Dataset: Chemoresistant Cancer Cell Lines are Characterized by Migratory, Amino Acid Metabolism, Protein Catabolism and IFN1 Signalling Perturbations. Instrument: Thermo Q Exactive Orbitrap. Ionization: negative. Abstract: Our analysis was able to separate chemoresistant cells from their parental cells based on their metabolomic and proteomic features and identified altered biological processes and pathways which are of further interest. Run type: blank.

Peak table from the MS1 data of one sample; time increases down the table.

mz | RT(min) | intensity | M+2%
250.0360 | 6.38 | 1.7e5 | -
294.7992 | 6.40 | 4.5e5 | -
381.2024 | 6.40 | 2.6e5 | -
485.5910 | 6.40 | 2.5e5 | -
385.7215 | 6.40 | 2.0e5 | -
501.5585 | 6.40 | 1.9e5 | -
169.8730 | 6.40 | 1.8e5 | -
205.8057 | 6.40 | 1.7e5 | -
390.6651 | 6.40 | 1.7e5 | -
499.5613 | 6.40 | 1.4e5 | -
203.8689 | 6.41 | 6.1e5 | -
406.6605 | 6.41 | 1.6e5 | -
114.0558 | 6.41 | 1.5e5 | -
123.8971 | 6.43 | 2.3e5 | -
230.7534 | 6.43 | 2.1e5 | -
294.1787 | 6.43 | 2.0e5 | -
243.1593 | 6.43 | 1.9e5 | -
188.8287 | 6.43 | 1.5e5 | -
292.8005 | 6.46 | 2.8e5 | -
288.1559 | 6.46 | 2.3e5 | -
154.0869 | 6.47 | 1.8e5 | -
310.7139 | 6.47 | 1.4e5 | -
320.7614 | 6.49 | 3.1e5 | -
474.5920 | 6.49 | 1.8e5 | -
103.9987 | 6.49 | 1.6e5 | -
263.7775 | 6.51 | 2.4e5 | -
188.9034 | 6.51 | 1.9e5 | -
105.9320 | 6.51 | 1.9e5 | -
220.7901 | 6.52 | 2.7e5 | -
327.6890 | 6.54 | 2.3e5 | -
121.9306 | 6.54 | 1.6e5 | -
222.8036 | 6.55 | 2.6e5 | -
212.8234 | 6.55 | 2.0e5 | -
453.3338 | 6.55 | 1.9e5 | -
138.9260 | 6.57 | 1.9e5 | -
139.9172 | 6.58 | 1.9e5 | -
221.8616 | 6.60 | 2.0e5 | -
124.9050 | 6.60 | 1.5e5 | -
286.8020 | 6.60 | 1.5e5 | -
299.7630 | 6.63 | 2.6e5 | -
298.1893 | 6.63 | 2.6e5 | -
171.8712 | 6.63 | 1.4e5 | -
203.8139 | 6.64 | 2.8e5 | -
177.0917 | 6.64 | 1.9e5 | -
240.7532 | 6.64 | 1.8e5 | -
198.9541 | 6.64 | 1.8e5 | -
372.2207 | 6.66 | 1.7e5 | -
406.6610 | 6.66 | 1.5e5 | -
143.0346 | 6.67 | 4.4e5 | -
385.7215 | 6.67 | 1.6e5 | -
185.0814 | 6.67 | 1.3e5 | -
223.8096 | 6.69 | 2.5e5 | -
235.1696 | 6.69 | 2.1e5 | -
388.7276 | 6.69 | 2.0e5 | -
194.8770 | 6.69 | 1.6e5 | -
310.7139 | 6.69 | 1.5e5 | -
214.7864 | 6.70 | 1.7e5 | -
101.0605 | 6.70 | 1.6e5 | -
411.6920 | 6.72 | 1.7e5 | -
206.0462 | 6.73 | 2.2e5 | -
213.8379 | 6.73 | 1.8e5 | -
187.8733 | 6.73 | 1.1e5 | -
226.1639 | 6.76 | 8.0e5 | -
114.0557 | 6.76 | 2.3e5 | -
215.8357 | 6.76 | 2.2e5 | -
180.9178 | 6.76 | 1.5e5 | -
232.7873 | 6.78 | 2.8e5 | -
632.3478 | 6.78 | 2.5e5 | -
481.5953 | 6.78 | 2.2e5 | -
317.7288 | 6.81 | 1.8e5 | -
256.7997 | 6.82 | 2.0e5 | -
92.0673 | 6.82 | 1.6e5 | -
139.9173 | 6.82 | 1.5e5 | -
226.7988 | 6.84 | 1.7e5 | -
739.4274 | 6.84 | 1.7e5 | -
184.9678 | 6.84 | 1.3e5 | -
318.6890 | 6.85 | 3.1e5 | -
222.8035 | 6.85 | 3.1e5 | -
385.7217 | 6.85 | 2.4e5 | -
485.5906 | 6.85 | 2.2e5 | -
212.8234 | 6.85 | 2.2e5 | -
416.6215 | 6.85 | 1.7e5 | -
103.9987 | 6.87 | 1.7e5 | -
367.7292 | 6.88 | 1.9e5 | -
185.0812 | 6.90 | 2.0e5 | -
169.8730 | 6.90 | 1.4e5 | -
585.5224 | 6.91 | 2.4e5 | -
436.5504 | 6.93 | 2.5e5 | -
143.1075 | 6.93 | 2.5e5 | -
381.2028 | 6.93 | 2.1e5 | -
96.9385 | 6.93 | 2.1e5 | -
212.8447 | 6.93 | 2.0e5 | -
139.0067 | 6.94 | 2.1e5 | -
117.0190 | 6.94 | 1.5e5 | -
124.9050 | 6.96 | 2.1e5 | -
549.2264 | 6.96 | 1.4e5 | -
286.8018 | 6.97 | 1.8e5 | -
166.9571 | 6.97 | 1.4e5 | -
188.9033 | 6.97 | 1.3e5 | -
164.9281 | 6.99 | 3.7e5 | -
256.7998 | 6.99 | 1.3e5 | -
228.8290 | 7.00 | 2.0e5 | -
292.0101 | 7.00 | 1.7e5 | -
284.8300 | 7.00 | 1.6e5 | -
282.8320 | 7.00 | 1.3e5 | -
166.9259 | 7.02 | 3.2e5 | -
187.8388 | 7.02 | 1.5e5 | -
266.8224 | 7.04 | 2.0e5 | -
207.8639 | 7.04 | 1.3e5 | -
232.7874 | 7.05 | 2.4e5 | -
170.9966 | 7.05 | 1.9e5 | -
154.0871 | 7.05 | 1.5e5 | -
515.3284 | 7.07 | 5.4e5 | -
225.1489 | 7.07 | 1.8e5 | -
235.1697 | 7.07 | 1.5e5 | -
408.6305 | 7.07 | 1.4e5 | -
205.7953 | 7.08 | 2.8e5 | -
294.7370 | 7.08 | 2.2e5 | -
480.6223 | 7.08 | 1.5e5 | -
396.6930 | 7.10 | 2.0e5 | -
189.8370 | 7.10 | 2.0e5 | -
309.1727 | 7.11 | 1.7e5 | -
453.3349 | 7.11 | 1.3e5 | -
298.1891 | 7.13 | 4.4e5 | -
132.8636 | 7.13 | 2.2e5 | -
240.7530 | 7.13 | 1.1e5 | -
632.3476 | 7.16 | 2.5e5 | -
184.9673 | 7.16 | 2.1e5 | -
414.6242 | 7.17 | 3.8e5 | -
213.8380 | 7.17 | 2.1e5 | -
485.5916 | 7.17 | 1.9e5 | -
131.0905 | 7.17 | 1.9e5 | -
187.8388 | 7.17 | 1.6e5 | -
597.3856 | 7.19 | 2.6e5 | -
114.0557 | 7.19 | 2.0e5 | -
101.0605 | 7.19 | 1.5e5 | -
284.8298 | 7.19 | 1.4e5 | -
205.8163 | 7.20 | 2.5e5 | -
292.8006 | 7.22 | 3.2e5 | -
220.7900 | 7.22 | 2.0e5 | -
282.8318 | 7.22 | 1.9e5 | -
317.7290 | 7.22 | 1.4e5 | -
414.5900 | 7.23 | 2.4e5 | -
205.8577 | 7.23 | 2.0e5 | -
265.1470 | 7.23 | 2.0e5 | -
579.5273 | 7.23 | 1.9e5 | -
481.5950 | 7.23 | 1.7e5 | -
166.9570 | 7.23 | 1.7e5 | -
125.8931 | 7.23 | 1.2e5 | -
256.7997 | 7.28 | 2.1e5 | -
240.7529 | 7.28 | 1.6e5 | -
169.8729 | 7.29 | 1.4e5 | -
122.9672 | 7.31 | 2.2e5 | -
188.9389 | 7.31 | 1.9e5 | -
294.1790 | 7.31 | 1.4e5 | -
118.9020 | 7.31 | 1.0e5 | -
114.9318 | 7.32 | 1.9e5 | -
411.6917 | 7.32 | 1.7e5 | -
103.9986 | 7.34 | 1.2e5 | -
232.7874 | 7.35 | 2.3e5 | -
154.0870 | 7.35 | 2.2e5 | -
212.8106 | 7.35 | 1.4e5 | -
391.6885 | 7.35 | 1.3e5 | -
114.9047 | 7.37 | 2.6e5 | -
216.8597 | 7.40 | 2.8e5 | -
159.0660 | 7.40 | 2.0e5 | -
258.7984 | 7.41 | 1.8e5 | -
284.8041 | 7.41 | 1.3e5 | -
549.2699 | 7.43 | 1.9e5 | -
332.6799 | 7.43 | 1.6e5 | -
119.0347 | 7.43 | 1.1e5 | -
137.9536 | 7.44 | 1.7e5 | -
205.8161 | 7.46 | 2.4e5 | -
212.8234 | 7.46 | 1.9e5 | -
87.0085 | 7.46 | 1.1e5 | -
123.8973 | 7.47 | 2.4e5 | -
288.1562 | 7.47 | 2.0e5 | -
409.6543 | 7.49 | 1.7e5 | -
188.8287 | 7.50 | 1.2e5 | -
184.9676 | 7.52 | 1.5e5 | -
205.8116 | 7.53 | 3.7e5 | -
169.8730 | 7.53 | 1.8e5 | -
180.8640 | 7.55 | 2.2e5 | -
219.8635 | 7.57 | 2.3e5 | -
404.6631 | 7.57 | 1.8e5 | -
235.1695 | 7.57 | 1.7e5 | -
363.7325 | 7.57 | 1.6e5 | -
258.7983 | 7.58 | 2.0e5 | -
131.0904 | 7.60 | 2.0e5 | -
654.4903 | 7.61 | 2.2e5 | -
381.2022 | 7.61 | 1.9e5 | -
402.6653 | 7.61 | 1.4e5 | -
205.8057 | 7.63 | 2.5e5 | -
203.8081 | 7.63 | 2.1e5 | -
481.5951 | 7.63 | 1.8e5 | -
579.5275 | 7.63 | 1.7e5 | -
118.9333 | 7.63 | 1.4e5 | -
483.5933 | 7.64 | 2.3e5 | -
265.1472 | 7.64 | 2.2e5 | -
103.9986 | 7.66 | 2.7e5 | -
139.9173 | 7.66 | 1.9e5 | -
176.8603 | 7.67 | 1.5e5 | -
92.0672 | 7.67 | 1.5e5 | -
549.2266 | 7.67 | 1.4e5 | -
119.9513 | 7.69 | 2.6e5 | -
138.9260 | 7.69 | 2.1e5 | -
392.7239 | 7.69 | 1.4e5 | -
203.8140 | 7.70 | 3.2e5 | -
626.3542 | 7.70 | 2.2e5 | -
205.7945 | 7.70 | 1.8e5 | -
207.8636 | 7.70 | 1.3e5 | -
297.7659 | 7.72 | 8.9e5 | -
243.8141 | 7.72 | 1.9e5 | -
122.9672 | 7.72 | 1.7e5 | -
294.8193 | 7.72 | 1.7e5 | -
294.7992 | 7.73 | 4.0e5 | -
169.8732 | 7.73 | 1.3e5 | -
436.5505 | 7.75 | 2.5e5 | -
143.1074 | 7.75 | 2.0e5 | -
214.7864 | 7.75 | 1.7e5 | -
124.9051 | 7.75 | 1.4e5 | -
396.6580 | 7.76 | 3.4e5 | -
426.5620 | 7.76 | 2.2e5 | -
221.8618 | 7.76 | 1.7e5 | -
284.8300 | 7.78 | 1.6e5 | -
232.7874 | 7.79 | 2.2e5 | -
485.5909 | 7.79 | 1.7e5 | -
292.8007 | 7.81 | 2.6e5 | -
583.5238 | 7.81 | 2.3e5 | -
188.9387 | 7.81 | 2.2e5 | -
359.6797 | 7.81 | 1.3e5 | -
225.1490 | 7.82 | 1.8e5 | -
280.7950 | 7.82 | 1.5e5 | -
213.8378 | 7.84 | 2.3e5 | -
103.9986 | 7.85 | 1.9e5 | -
205.8116 | 7.87 | 4.2e5 | -
184.9675 | 7.87 | 1.9e5 | -
239.1394 | 7.87 | 1.7e5 | -
154.0869 | 7.87 | 1.6e5 | -
171.1386 | 7.87 | 1.6e5 | -
172.0974 | 7.88 | 4.1e5 | -
228.8289 | 7.88 | 1.8e5 | -
409.6542 | 7.88 | 1.4e5 | -
294.1790 | 7.90 | 1.8e5 | -
171.1025 | 7.90 | 1.4e5 | -
115.0397 | 7.91 | 2.1e5 | -
317.7290 | 7.91 | 2.0e5 | -
367.7290 | 7.91 | 1.9e5 | -
198.9539 | 7.91 | 1.2e5 | -
180.8639 | 7.93 | 2.1e5 | -
169.8733 | 7.94 | 1.5e5 | -
327.6890 | 7.96 | 2.4e5 | -
426.5623 | 7.96 | 2.1e5 | -
172.9575 | 7.96 | 1.4e5 | -
549.2252 | 7.96 | 1.4e5 | -
219.8636 | 7.97 | 1.9e5 | -
189.8370 | 7.97 | 1.5e5 | -
365.7309 | 7.99 | 3.0e5 | -
215.8356 | 7.99 | 2.5e5 | -
114.9318 | 7.99 | 2.1e5 | -
416.6220 | 7.99 | 2.0e5 | -
288.1565 | 7.99 | 1.6e5 | -
390.6652 | 8.00 | 2.4e5 | -
114.9048 | 8.00 | 2.3e5 | -
309.1724 | 8.00 | 1.8e5 | -
381.2029 | 8.00 | 1.8e5 | -
173.0451 | 8.02 | 2.0e5 | -
212.8447 | 8.02 | 1.8e5 | -
183.1386 | 8.02 | 1.6e5 | -
205.7991 | 8.03 | 3.1e5 | -
241.2169 | 8.05 | 2.2e5 | -
203.8596 | 8.05 | 1.8e5 | -
292.0105 | 8.05 | 1.7e5 | -
485.5905 | 8.07 | 1.4e5 | -
372.7335 | 8.08 | 2.1e5 | -
124.9051 | 8.08 | 1.6e5 | -
115.0398 | 8.10 | 2.4e5 | -
92.0673 | 8.10 | 1.7e5 | -
216.7840 | 8.10 | 1.6e5 | -
632.3480 | 8.10 | 1.5e5 | -
185.6070 | 8.11 | 2.3e5 | -
245.9866 | 8.11 | 1.4e5 | -
178.8585 | 8.11 | 1.4e5 | -
119.0347 | 8.11 | 1.2e5 | -
213.8381 | 8.14 | 1.4e5 | -
483.5938 | 8.16 | 2.5e5 | -
235.1697 | 8.16 | 2.0e5 | -
396.6579 | 8.17 | 3.4e5 | -
311.7354 | 8.17 | 2.7e5 | -
390.6986 | 8.17 | 2.3e5 | -
481.5954 | 8.17 | 1.9e5 | -
184.9676 | 8.19 | 2.2e5 | -
288.1564 | 8.19 | 1.7e5 | -
282.8318 | 8.19 | 1.7e5 | -
357.6805 | 8.19 | 1.4e5 | -
123.8975 | 8.20 | 2.3e5 | -
281.2483 | 8.20 | 2.0e5 | -
171.1023 | 8.20 | 1.8e5 | -
205.8679 | 8.23 | 4.1e5 | -
121.9306 | 8.26 | 1.9e5 | -
103.9987 | 8.26 | 1.5e5 | -
119.9513 | 8.26 | 1.4e5 | -
294.7370 | 8.28 | 2.7e5 | -
587.2007 | 8.28 | 2.5e5 | -
186.8309 | 8.28 | 1.7e5 | -
303.7482 | 8.28 | 1.5e5 | -
309.1728 | 8.29 | 1.4e5 | -
204.8977 | 8.29 | 1.3e5 | -
118.9018 | 8.29 | 1.2e5 | -
203.8018 | 8.31 | 2.8e5 | -
626.3550 | 8.31 | 2.2e5 | -
436.5511 | 8.31 | 1.5e5 | -
404.6625 | 8.32 | 1.7e5 | -
215.8356 | 8.32 | 1.6e5 | -
402.6659 | 8.34 | 1.7e5 | -
205.8578 | 8.35 | 2.7e5 | -
414.6244 | 8.35 | 2.6e5 | -
294.7089 | 8.35 | 2.5e5 | -
632.3486 | 8.35 | 1.7e5 | -
101.0605 | 8.35 | 1.6e5 | -
114.8871 | 8.35 | 1.4e5 | -
223.7599 | 8.35 | 1.4e5 | -
363.7325 | 8.38 | 2.0e5 | -
123.8971 | 8.38 | 2.0e5 | -
198.8645 | 8.40 | 7.3e5 | -
367.7288 | 8.40 | 2.3e5 | -
410.5941 | 8.40 | 2.2e5 | -
143.1075 | 8.40 | 1.8e5 | -
322.7584 | 8.40 | 1.6e5 | -
205.7973 | 8.41 | 3.6e5 | -
172.9574 | 8.41 | 2.7e5 | -
394.6956 | 8.41 | 2.2e5 | -
171.1024 | 8.41 | 1.4e5 | -
359.6781 | 8.41 | 1.3e5 | -
317.7289 | 8.41 | 1.3e5 | -
294.8188 | 8.43 | 2.4e5 | -
294.1794 | 8.43 | 1.8e5 | -
294.7014 | 8.43 | 1.7e5 | -
166.9570 | 8.43 | 1.6e5 | -
225.1490 | 8.43 | 1.6e5 | -
176.9016 | 8.43 | 1.2e5 | -
178.8579 | 8.44 | 1.5e5 | -
117.0190 | 8.44 | 1.1e5 | -
171.1386 | 8.46 | 1.9e5 | -
122.9674 | 8.46 | 1.9e5 | -
284.8295 | 8.46 | 1.8e5 | -
294.7368 | 8.47 | 2.9e5 | -
597.3865 | 8.47 | 1.7e5 | -
114.9098 | 8.47 | 1.4e5 | -
176.0712 | 8.49 | 1.6e5 | -
203.8666 | 8.50 | 3.3e5 | -
226.7989 | 8.50 | 2.1e5 | -
390.7258 | 8.50 | 1.8e5 | -
141.9154 | 8.50 | 1.5e5 | -
92.0674 | 8.50 | 1.4e5 | -
88.0402 | 8.50 | 1.3e5 | -
240.7530 | 8.50 | 1.1e5 | -
381.2029 | 8.52 | 1.8e5 | -
220.9017 | 8.53 | 2.0e5 | -
426.5615 | 8.53 | 1.9e5 | -
367.7295 | 8.53 | 1.6e5 | -
282.8318 | 8.53 | 1.4e5 | -
124.9051 | 8.55 | 1.8e5 | -
239.1393 | 8.55 | 1.5e5 | -
388.6955 | 8.56 | 3.1e5 | -
180.8639 | 8.56 | 2.1e5 | -
327.6887 | 8.56 | 2.0e5 | -
212.8446 | 8.56 | 1.9e5 | -
203.8594 | 8.56 | 1.9e5 | -
317.7292 | 8.56 | 1.9e5 | -
143.1074 | 8.56 | 1.8e5 | -
372.7337 | 8.56 | 1.6e5 | -
292.7328 | 8.58 | 3.2e5 | -
184.9675 | 8.58 | 1.3e5 | -
154.0866 | 8.58 | 1.2e5 | -
212.8234 | 8.60 | 1.5e5 | -
138.9259 | 8.60 | 1.3e5 | -
203.8140 | 8.61 | 4.0e5 | -
121.0292 | 8.63 | 2.0e5 | -
214.7864 | 8.63 | 2.0e5 | -
390.6976 | 8.63 | 1.1e5 | -
433.1393 | 8.64 | 2.4e5 | -
376.7293 | 8.67 | 1.2e5 | -
185.1052 | 8.69 | 8.1e5 | -
215.1283 | 8.69 | 1.4e5 | -
183.1384 | 8.69 | 1.1e5 | -
559.5648 | 8.70 | 2.1e5 | -
218.8582 | 8.70 | 2.1e5 | -
103.9987 | 8.70 | 1.8e5 | -
178.8580 | 8.70 | 1.3e5 | -
303.7913 | 8.72 | 1.5e5 | -
294.8197 | 8.73 | 2.0e5 | -
294.7190 | 8.73 | 1.5e5 | -
114.9157 | 8.73 | 1.4e5 | -
207.8629 | 8.73 | 1.1e5 | -
292.8008 | 8.75 | 2.6e5 | -
485.5908 | 8.75 | 1.9e5 | -
188.8285 | 8.75 | 1.4e5 | -
91.0398 | 8.75 | 1.1e5 | -
177.0917 | 8.76 | 1.9e5 | -
